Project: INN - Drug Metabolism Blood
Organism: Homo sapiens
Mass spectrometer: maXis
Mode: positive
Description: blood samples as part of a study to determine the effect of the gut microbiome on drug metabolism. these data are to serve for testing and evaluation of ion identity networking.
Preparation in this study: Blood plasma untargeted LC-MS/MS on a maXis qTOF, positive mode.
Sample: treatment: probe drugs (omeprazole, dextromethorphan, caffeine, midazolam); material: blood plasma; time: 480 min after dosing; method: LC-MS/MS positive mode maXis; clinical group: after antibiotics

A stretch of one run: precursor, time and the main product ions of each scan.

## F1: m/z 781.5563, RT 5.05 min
125.000 : 2, 184.075 : 100, 597.477 : 3, 721.478 : 4, 722.489 : 3, 781.554 : 4

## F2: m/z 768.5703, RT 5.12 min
184.076 : 100, 185.076 : 16, 186.073 : 8, 197.012 : 11, 336.757 : 11, 481.360 : 15, 482.148 : 10, 517.394 : 9, 536.620 : 7, 625.431 : 11, 627.089 : 12, 627.536 : 57, 628.541 : 15, 629.540 : 7, 701.165 : 9, 764.538 : 11, 765.571 : 9, 766.574 : 64

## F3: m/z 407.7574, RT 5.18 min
83.086 : 15, 95.084 : 17, 145.017 : 28, 175.008 : 18, 184.073 : 100, 185.009 : 15, 198.982 : 15, 205.055 : 17, 209.011 : 15, 253.905 : 16, 335.154 : 18, 337.165 : 38, 338.177 : 18, 339.167 : 30, 378.759 : 15, 391.284 : 18, 405.265 : 18, 407.762 : 40

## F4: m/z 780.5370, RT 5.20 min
125.002 : 4, 146.985 : 2, 184.075 : 100, 185.077 : 5, 597.481 : 2, 721.479 : 3, 722.485 : 5

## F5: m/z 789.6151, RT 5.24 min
184.075 : 100, 185.080 : 16, 510.770 : 2, 785.593 : 12, 785.667 : 2, 786.591 : 7, 787.591 : 3, 787.672 : 7

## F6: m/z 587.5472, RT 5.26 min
82.943 : 5, 132.992 : 4, 184.074 : 5, 225.048 : 6, 338.171 : 5, 355.159 : 6, 360.182 : 5, 361.170 : 6, 419.764 : 7, 420.760 : 6, 425.315 : 5, 436.074 : 6, 478.166 : 5, 478.342 : 11, 516.104 : 7, 521.965 : 5, 585.472 : 7, 587.552 : 100

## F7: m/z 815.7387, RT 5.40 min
86.096 : 3, 184.075 : 100, 185.079 : 11, 186.078 : 3, 502.333 : 2, 811.671 : 3, 812.646 : 3, 813.685 : 15

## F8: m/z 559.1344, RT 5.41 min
223.064 : 4, 235.875 : 7, 260.033 : 7, 310.175 : 4, 332.038 : 5, 357.069 : 6, 358.065 : 8, 373.111 : 5, 374.104 : 9, 417.273 : 9, 434.299 : 8, 486.571 : 3, 557.325 : 7, 559.132 : 100

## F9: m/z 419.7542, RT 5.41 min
86.100 : 43, 125.132 : 54, 181.026 : 100, 183.003 : 46, 184.076 : 42, 194.955 : 41, 211.064 : 64, 222.970 : 48, 225.050 : 67, 233.112 : 40, 239.035 : 51, 243.058 : 40, 259.068 : 40, 305.101 : 43, 306.120 : 41, 334.133 : 49, 360.181 : 43, 363.194 : 53

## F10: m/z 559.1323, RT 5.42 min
195.041 : 5, 253.113 : 4, 256.885 : 3, 280.921 : 5, 281.052 : 4, 291.242 : 4, 300.806 : 4, 301.215 : 4, 303.060 : 4, 307.144 : 3, 356.060 : 3, 357.068 : 5, 364.448 : 3, 435.311 : 5, 459.724 : 4, 498.117 : 3, 557.244 : 3, 559.133 : 100

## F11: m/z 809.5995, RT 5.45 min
184.075 : 100, 185.079 : 7, 805.543 : 3, 806.565 : 24, 807.571 : 17, 809.588 : 8

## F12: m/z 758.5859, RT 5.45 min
184.075 : 100, 185.078 : 5
